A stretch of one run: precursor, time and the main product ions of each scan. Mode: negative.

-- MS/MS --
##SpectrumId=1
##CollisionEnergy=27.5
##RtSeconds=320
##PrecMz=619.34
#1 440.32,15
#2 439.17,73
#3 316.01,4
#4 315.04,54
#5 304.33,23
#6 303.28,100
#7 259.26,12
#8 241.01,40

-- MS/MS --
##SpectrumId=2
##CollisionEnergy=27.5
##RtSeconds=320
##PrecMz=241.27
#1 241.24,100
#2 224.14,2
#3 223.17,5

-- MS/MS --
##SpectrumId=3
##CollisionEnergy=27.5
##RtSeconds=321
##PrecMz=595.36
#1 416.35,14
#2 415.19,72
#3 316.08,6
#4 315.06,47
#5 280.30,16
#6 279.24,100
#7 241.02,41

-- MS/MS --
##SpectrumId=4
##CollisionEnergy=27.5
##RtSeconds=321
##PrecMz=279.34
#1 262.30,17
#2 261.20,100

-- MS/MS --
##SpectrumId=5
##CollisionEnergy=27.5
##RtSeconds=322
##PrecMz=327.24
#1 283.24,100
#2 191.16,9

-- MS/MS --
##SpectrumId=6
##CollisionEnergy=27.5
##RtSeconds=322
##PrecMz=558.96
#1 543.62,11
#2 516.26,6
#3 502.17,5
#4 498.21,7
#5 496.42,20
#6 428.19,8
#7 427.44,100
#8 422.72,10
#9 416.45,8
#10 404.17,9
#11 394.46,17
#12 248.10,15

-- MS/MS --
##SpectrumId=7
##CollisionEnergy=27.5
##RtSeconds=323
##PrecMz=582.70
#1 279.20,100

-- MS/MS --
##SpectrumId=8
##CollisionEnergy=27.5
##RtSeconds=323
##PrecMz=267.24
#1 267.16,100
#2 250.17,23
#3 249.20,88
#4 231.20,6
#5 96.94,6

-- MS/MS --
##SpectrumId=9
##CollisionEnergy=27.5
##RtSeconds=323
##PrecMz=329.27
#1 311.28,5
#2 285.30,100
#3 231.32,7

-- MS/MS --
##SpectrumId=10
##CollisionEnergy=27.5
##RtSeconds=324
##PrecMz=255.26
#1 255.19,100
#2 238.34,1
#3 237.29,18

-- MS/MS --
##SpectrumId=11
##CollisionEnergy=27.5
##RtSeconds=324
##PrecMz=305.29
#1 303.21,6
#2 288.34,7
#3 287.25,35
#4 285.30,5
#5 262.17,5
#6 261.23,100
#7 260.42,7

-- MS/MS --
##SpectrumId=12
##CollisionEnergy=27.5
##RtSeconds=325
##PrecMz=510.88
#1 510.77,16
#2 496.40,32
#3 495.56,7
#4 492.56,6
#5 467.54,27
#6 465.38,24
#7 440.50,9
#8 419.86,7
#9 373.27,12
#10 368.29,8
#11 299.10,8
#12 283.45,21
#13 282.58,31
#14 281.36,100
#15 252.12,6
#16 227.20,37
#17 207.45,10
#18 184.90,16

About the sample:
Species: Rattus norvegicus
Mass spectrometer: Thermo Q Exactive Orbitrap
Run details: method: negative mode, reversed phase C18-PFP; material: brain tissue; chromatography: Reversed phase; ACE Excel 2 C18-PFP (100 x 2.1mm, 2um)
Data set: Cocaine administration and withdrawal
